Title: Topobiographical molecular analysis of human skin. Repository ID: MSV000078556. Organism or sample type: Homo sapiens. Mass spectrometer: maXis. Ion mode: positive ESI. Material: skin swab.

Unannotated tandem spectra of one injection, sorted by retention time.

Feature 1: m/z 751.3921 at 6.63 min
mass/charge, int
142.9349, 4
177.1087, 4
195.0552, 5
283.2596, 8
631.4370, 34
632.4418, 18
633.4463, 5
650.4518, 18
651.4634, 6
671.4882, 8
747.5665, 10
748.5700, 8
749.5560, 5
751.3870, 100

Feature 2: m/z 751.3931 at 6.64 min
mass/charge, int
265.1642, 5
287.1423, 5
301.2704, 4
587.4218, 6
631.4362, 43
632.4437, 9
650.4509, 12
651.4568, 8
671.4995, 11
672.4991, 8
747.5624, 21
748.5646, 8
749.5469, 6
751.3893, 100

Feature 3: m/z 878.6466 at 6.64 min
mass/charge, int
113.1341, 3
133.0855, 5
177.1084, 5
252.1686, 3
265.1658, 5
330.2132, 3
465.1078, 3
777.5778, 3
781.5224, 13
782.5320, 5
795.4089, 4
861.6187, 10
876.7272, 3
878.6398, 100

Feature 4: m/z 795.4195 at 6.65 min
mass/charge, int
133.0860, 8
177.1135, 6
257.2358, 6
397.2406, 7
481.2647, 5
631.4447, 6
675.4642, 37
676.4650, 20
694.4793, 9
695.4730, 8
715.5108, 10
791.5950, 33
792.5903, 16
795.4147, 100

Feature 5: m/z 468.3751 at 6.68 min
mass/charge, int
111.1151, 10
133.0857, 35
177.1124, 26
210.1068, 11
221.1379, 18
243.1517, 18
265.1676, 10
283.1733, 64
284.1786, 14
301.2737, 16
362.2248, 27
370.7295, 16
451.3611, 100
452.3667, 44

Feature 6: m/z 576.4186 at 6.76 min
mass/charge, int
99.0429, 6
133.0857, 6
177.0827, 6
233.1685, 6
239.2407, 10
283.2599, 21
284.2654, 6
351.1909, 6
372.2581, 6
393.2525, 10
449.9182, 7
573.3856, 7
573.4607, 10
576.4150, 100

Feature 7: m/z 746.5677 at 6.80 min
mass/charge, int
177.1088, 4
265.1603, 4
283.2629, 15
309.1951, 3
315.2924, 3
403.2629, 3
457.2245, 3
547.3329, 6
653.0439, 3
729.5355, 24
730.5357, 8
731.5439, 5
738.9806, 3
746.5620, 100

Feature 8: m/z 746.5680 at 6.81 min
mass/charge, int
133.0853, 4
177.1113, 2
219.1266, 2
221.1385, 3
283.2607, 6
397.2333, 2
547.3270, 5
729.5379, 9
730.5331, 8
738.9807, 4
739.4835, 5
741.4628, 3
741.9641, 5
746.5615, 100

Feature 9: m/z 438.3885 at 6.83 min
mass/charge, int
103.1366, 5
127.1514, 6
133.0856, 40
151.0981, 7
177.1096, 17
183.2131, 9
195.0220, 5
195.1218, 10
239.1475, 100
240.1536, 17
271.2622, 6
421.3519, 83
422.3527, 27
438.3855, 6

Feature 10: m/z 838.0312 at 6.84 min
mass/charge, int
133.0827, 11
283.2626, 100
284.2675, 21
331.1732, 11
481.2613, 10
525.2908, 9
613.3506, 9
767.4148, 8
796.4908, 12
834.6107, 20
835.5563, 56
835.6241, 16
836.0510, 30
838.0317, 51

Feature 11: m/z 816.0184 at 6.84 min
mass/charge, int
133.0843, 10
261.1347, 8
283.2623, 100
284.2646, 17
287.1508, 9
525.2885, 7
730.4421, 7
774.4691, 12
809.5101, 8
813.1231, 7
813.4662, 8
813.5368, 72
814.0426, 97
816.0157, 66

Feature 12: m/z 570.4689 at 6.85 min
mass/charge, int
133.0860, 23
177.1116, 26
183.2082, 8
221.1347, 23
271.2642, 13
283.1734, 9
309.1904, 8
315.2877, 13
371.2275, 74
372.2264, 15
373.2247, 7
553.4297, 100
554.4336, 41
555.4288, 10

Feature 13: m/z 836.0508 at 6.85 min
mass/charge, int
133.0858, 15
261.1315, 11
281.2439, 9
283.2624, 100
284.2673, 10
285.2726, 7
327.2003, 6
331.1680, 7
419.2203, 7
481.2655, 7
501.2527, 7
525.2897, 6
833.5125, 7
836.0494, 58

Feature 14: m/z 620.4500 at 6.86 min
mass/charge, int
157.0826, 7
166.0838, 7
207.0207, 7
243.1229, 9
255.2376, 7
283.2636, 20
309.2814, 9
358.2684, 8
450.2899, 7
532.0883, 7
600.4479, 8
608.2900, 9
618.4217, 8
620.4434, 100

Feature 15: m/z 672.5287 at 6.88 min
mass/charge, int
115.1105, 10
117.0888, 7
173.1516, 39
174.1534, 16
175.1274, 8
231.1935, 21
233.1760, 8
283.2618, 9
289.2392, 11
291.2187, 12
347.2803, 14
655.4979, 16
656.5087, 12
672.5230, 100

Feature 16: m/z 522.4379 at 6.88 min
mass/charge, int
107.0886, 6
117.0891, 9
133.0858, 20
145.1210, 38
177.1101, 13
217.1745, 20
221.1374, 16
239.1481, 9
271.2650, 6
283.1745, 13
283.2560, 6
327.1986, 74
505.4227, 7
509.4027, 100

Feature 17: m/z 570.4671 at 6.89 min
mass/charge, int
133.0858, 21
177.1132, 20
183.2111, 16
221.1371, 15
222.1374, 8
283.1703, 8
309.1872, 6
371.2241, 71
372.2256, 17
509.3949, 7
553.4303, 100
554.4330, 26
555.4352, 10
568.3266, 10

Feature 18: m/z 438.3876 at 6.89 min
mass/charge, int
133.0846, 15
151.0953, 5
177.1116, 5
178.1140, 4
195.1226, 4
221.1378, 5
239.1469, 100
240.1512, 7
241.1542, 5
271.2625, 6
421.3504, 55
422.3510, 13
423.3586, 3

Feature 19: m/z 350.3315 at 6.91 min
mass/charge, int
91.0577, 9
133.0845, 15
135.0911, 8
141.1589, 7
151.0948, 100
152.0990, 12
153.0149, 8
228.2310, 8
253.0628, 9
255.0148, 8
271.2662, 9
294.1174, 8
317.1224, 8
333.3006, 39

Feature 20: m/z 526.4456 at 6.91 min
mass/charge, int
131.0775, 8
133.0845, 30
177.1108, 11
183.2102, 13
221.1391, 11
222.1434, 12
233.1743, 8
309.1868, 11
327.1997, 74
328.2046, 28
387.2428, 8
451.2472, 9
509.4036, 100
510.4062, 29

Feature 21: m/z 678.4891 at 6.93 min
mass/charge, int
141.1142, 7
151.1444, 7
177.0986, 7
336.7194, 8
337.1017, 25
365.1365, 31
366.1424, 15
451.2730, 7
522.2961, 10
621.4065, 7
656.0856, 7
657.6500, 8
676.4225, 10
678.4842, 100

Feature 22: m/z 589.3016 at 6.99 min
mass/charge, int
141.1118, 8
142.9360, 8
173.0972, 8
214.8045, 11
243.1550, 9
265.1129, 8
269.1402, 8
278.9610, 12
283.2606, 8
308.8257, 9
389.0923, 9
509.3347, 10
511.4032, 11
589.2963, 100

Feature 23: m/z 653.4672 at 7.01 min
mass/charge, int
133.0859, 22
146.0910, 15
177.1118, 18
261.1376, 17
337.1041, 71
338.1086, 37
365.1353, 21
459.7892, 17
495.3318, 16
575.4191, 18
597.3063, 17
647.4286, 24
651.9465, 18
653.4592, 100

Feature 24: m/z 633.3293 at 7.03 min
mass/charge, int
133.0851, 16
175.0933, 9
177.1098, 25
221.1359, 17
330.2398, 10
513.3734, 11
622.9341, 18
623.4382, 19
624.4473, 14
625.4091, 14
625.9084, 10
630.2333, 15
631.4474, 40
633.3266, 100

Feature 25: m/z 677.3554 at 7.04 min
mass/charge, int
109.0687, 11
142.9355, 15
239.0846, 15
265.9464, 10
274.1665, 11
337.1024, 25
338.1076, 12
345.7165, 11
364.1396, 10
365.1318, 51
557.4025, 35
558.4099, 14
675.4564, 15
677.3514, 100

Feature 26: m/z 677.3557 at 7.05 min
mass/charge, int
239.0879, 11
283.1078, 10
287.1367, 9
333.2418, 9
337.1047, 14
338.1099, 12
365.1339, 48
366.1394, 7
557.4005, 26
558.4078, 8
575.4174, 9
674.5059, 6
675.4568, 12
677.3503, 100

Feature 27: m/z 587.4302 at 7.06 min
mass/charge, int
102.0670, 10
133.0848, 19
177.1177, 13
196.0837, 7
276.1636, 8
283.2640, 14
510.4002, 10
578.9099, 23
579.4062, 18
581.3881, 12
581.4312, 8
581.7428, 7
581.9029, 7
587.4230, 100

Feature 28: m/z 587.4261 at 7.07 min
mass/charge, int
102.0660, 7
133.0860, 11
305.2438, 7
342.7026, 7
509.4040, 9
538.8644, 7
562.3611, 7
578.9055, 40
579.4081, 14
581.3876, 9
581.8830, 11
582.3950, 10
584.4243, 8
587.4210, 100

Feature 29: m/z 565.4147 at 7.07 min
mass/charge, int
133.0838, 14
177.1120, 11
231.1354, 5
265.1575, 8
309.8601, 6
318.2135, 6
422.4943, 6
516.9111, 6
555.3627, 6
556.8898, 17
557.3982, 12
557.8928, 6
559.3699, 9
565.4099, 100

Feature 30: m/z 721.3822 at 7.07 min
mass/charge, int
95.0823, 6
128.0765, 6
133.0858, 9
254.1422, 6
261.8380, 7
312.3007, 6
518.3179, 6
601.4240, 34
602.4297, 25
621.4405, 7
622.4488, 7
641.4813, 17
676.0695, 6
721.3753, 100
